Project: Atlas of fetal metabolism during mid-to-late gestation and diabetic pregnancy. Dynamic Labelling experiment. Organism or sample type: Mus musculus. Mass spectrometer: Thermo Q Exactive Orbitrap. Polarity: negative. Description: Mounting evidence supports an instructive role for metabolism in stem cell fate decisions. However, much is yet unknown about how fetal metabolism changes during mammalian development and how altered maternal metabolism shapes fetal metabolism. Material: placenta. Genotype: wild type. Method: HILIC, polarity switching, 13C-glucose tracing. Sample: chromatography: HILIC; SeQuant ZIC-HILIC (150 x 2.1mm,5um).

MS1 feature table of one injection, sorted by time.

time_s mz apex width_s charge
596 97.9579 9.6e4 23 -
596 395.0859 8.6e4 19 -
596 96.9616 6.8e4 23 -
596 336.8572 6.8e4 16 -
596 218.9039 6.5e4 10 -
596 134.9144 6.1e4 26 -
596 308.0466 6.0e4 23 -
596 925.2315 5.8e4 19 -
596 253.9130 5.6e4 13 -
596 330.8904 5.5e4 13 -
596 243.0610 5.1e4 16 -
596 232.8820 5.1e4 10 -
596 325.5182 4.0e4 16 -
596 348.9004 3.9e4 19 -
596 120.9361 3.5e4 23 -
596 218.9429 3.2e4 16 -
596 175.9354 3.2e4 16 -
596 465.9800 3.1e4 13 -
596 652.0428 3.1e4 16 -
596 336.8670 2.9e4 26 -
596 91.9199 2.1e4 16 -
596 576.1030 2.1e4 13 -
596 343.0637 1.7e4 67 -
596 269.2475 1.5e4 678 -
596 96.9911 1.3e4 64 -
596 166.0441 1.2e4 43 -
596 184.0601 1.2e4 81 -
599 224.9049 1.6e5 29 -
599 247.0559 1.4e5 13 -
599 139.0054 1.3e5 108 -
599 229.0452 1.1e5 10 -
599 205.0340 6.0e4 20 -
599 264.8978 5.9e4 16 -
599 273.0371 5.4e4 16 -
599 238.8994 4.7e4 33 -
599 175.9971 4.6e4 16 -
599 330.8691 3.2e4 26 -
599 849.2452 2.7e4 19 -
599 236.9105 2.2e4 23 -
602 374.9845 3.1e4 16 -
602 188.0338 2.7e4 108 -
602 173.1281 2.3e4 13 -
606 929.2955 4.2e4 34 1
606 155.9453 4.2e4 34 -
606 158.9424 4.0e4 178 -
606 174.9532 3.8e4 34 -
606 156.9426 2.8e4 31 -
606 280.8810 1.8e4 155 -
606 286.0119 1.7e4 174 -
606 404.0580 1.5e4 13 -
606 131.0346 1.4e4 24 -
606 216.9271 1.3e4 38 -
606 142.9970 1.1e4 17 -
606 228.9481 9.8e3 13 -
609 162.9588 1.8e5 20 -
609 124.0058 1.0e5 37 -
609 224.9144 9.3e4 171 -
609 264.9072 4.5e4 37 -
609 196.0271 4.3e4 17 -
609 198.9350 3.1e4 168 -
609 240.8882 2.0e4 155 -
609 196.9273 1.7e4 168 -
609 300.8835 1.7e4 37 -
609 246.8967 1.4e4 20 -
609 246.0558 1.2e4 20 -
609 330.8787 1.1e4 151 -
609 286.8892 1.0e4 24 -
609 386.8452 1.0e4 27 -
609 201.9849 9.5e3 24 -
609 207.9355 8.9e3 20 -
609 209.0893 8.5e3 20 -
613 336.0146 1.6e5 20 1
613 463.9644 5.7e4 17 -
613 173.9559 5.6e4 34 -
613 166.0164 4.3e4 20 -
613 357.9965 2.7e4 14 -
613 339.0243 1.4e4 14 -
613 267.9568 1.3e4 34 -
613 234.9200 1.3e4 24 -
613 440.8583 1.2e4 27 -
613 180.9246 1.0e4 27 -
613 203.0550 1.0e4 14 -
613 376.8591 9.1e3 21 -
613 326.8499 8.9e3 20 -
616 232.9233 1.4e5 31 -
616 989.3161 7.4e4 20 1
616 275.0163 6.8e4 20 -
616 208.9332 5.6e4 31 -
616 625.1834 4.4e4 17 -
616 233.9228 2.5e4 27 -
616 210.9302 2.1e4 31 -
616 310.9007 1.3e4 24 -
616 156.9504 1.3e4 34 -
616 82.0395 9.2e3 31 -
620 626.0488 1.5e5 21 1
620 610.0870 1.5e5 21 1
620 607.0770 8.0e4 21 1
620 648.0308 7.2e4 21 1
620 304.5400 5.5e4 17 -
620 220.5035 5.0e4 14 -
620 293.0437 3.6e4 17 -
620 670.0126 3.3e4 14 -
620 303.0350 2.7e4 14 -
620 292.8903 1.8e4 31 -
620 632.0694 1.8e4 14 -
620 150.0404 1.6e4 14 -
620 691.9941 1.6e4 14 -
620 282.0831 1.5e4 14 -
620 599.0945 1.4e4 21 -
620 746.0073 1.4e4 14 -
620 167.9428 1.3e4 24 -
620 145.0126 1.1e4 31 -
620 253.9049 9.7e3 24 -
620 127.0385 8.7e3 31 -
623 463.9965 1.3e5 21 -
623 362.0490 1.2e5 21 1
623 485.9790 6.8e4 21 -
623 507.9604 4.3e4 21 -
623 583.9555 1.4e4 14 -
623 523.9357 1.3e4 17 -
623 252.9231 1.3e4 14 -
623 854.1252 1.2e4 17 -
623 198.0769 9.2e3 24 -
623 164.0448 8.0e3 44 -
626 504.9408 2.0e5 18 1
626 526.9224 1.1e5 18 -
626 272.8821 1.1e5 24 -
626 290.9664 1.1e5 18 -
626 548.9041 5.7e4 18 -
626 323.0270 4.6e4 21 -
626 210.9999 3.9e4 21 -
626 192.9098 3.5e4 21 -
626 189.0391 2.9e4 17 -
626 570.8861 2.8e4 14 -
626 196.9016 2.6e4 24 -
626 529.9419 1.8e4 14 -
626 158.9233 1.7e4 14 -
626 308.9770 1.4e4 14 -
626 182.9872 9.8e3 34 -
626 185.9630 8.4e3 120 -
626 140.0449 7.8e3 34 -
630 237.8697 3.4e4 21 -
630 545.1700 1.2e4 24 -
630 135.0489 8.3e3 31 -
633 304.0595 6.8e4 21 -
633 162.8918 6.3e4 17 -
633 546.0725 5.4e4 17 -
633 160.8909 4.0e4 14 -
633 159.8922 4.0e4 14 -
633 156.8932 4.0e4 14 -
633 111.0107 2.8e4 17 -
633 621.0347 2.6e4 14 -
633 158.8915 2.4e4 38 -
633 164.8937 2.1e4 34 -
633 161.8924 2.0e4 34 -
633 166.0598 1.8e4 75 -
633 95.9842 1.4e4 161 -
633 131.0341 1.3e4 34 -
633 146.9858 1.2e4 516 -
633 105.0541 1.0e4 93 -
633 108.0188 1.0e4 37 -
637 376.9224 4.8e4 17 -
637 228.9740 4.4e4 13 -
637 310.9770 3.7e4 17 -
637 356.9202 3.7e4 17 -
637 111.0029 3.0e4 17 -
637 114.9347 2.4e4 158 -
637 557.0630 2.1e4 14 -
637 396.9122 2.0e4 13 -
637 672.1098 2.0e4 13 -
637 402.0431 1.9e4 13 -
637 468.8916 1.7e4 17 -
637 152.9789 1.6e4 13 -
637 256.9642 1.5e4 13 -
637 155.1061 1.2e4 633 -
637 72.9682 1.1e4 38 -
637 138.0544 1.0e4 38 -
640 405.0266 1.8e5 13 -
640 147.0282 1.5e5 20 -
640 427.0082 1.3e5 13 -
640 274.9749 1.2e5 17 -
640 293.9958 1.2e5 20 -
640 340.9460 1.1e5 17 -
640 448.9902 9.2e4 13 -
640 130.9969 8.8e4 17 -
640 217.0147 8.3e4 20 -
640 230.9848 8.3e4 20 -
640 372.9686 8.3e4 17 -
640 402.0088 8.0e4 20 -
640 169.0100 7.2e4 20 -
640 332.9588 7.1e4 20 -
640 354.9407 5.8e4 17 -
640 154.9970 5.7e4 20 -
640 470.9719 5.1e4 13 -
640 380.9386 4.7e4 20 -
640 250.9562 4.7e4 20 -
640 148.9815 4.4e4 17 -
640 492.9538 4.0e4 13 -
640 503.9563 3.9e4 20 -
640 150.9994 3.8e4 17 -
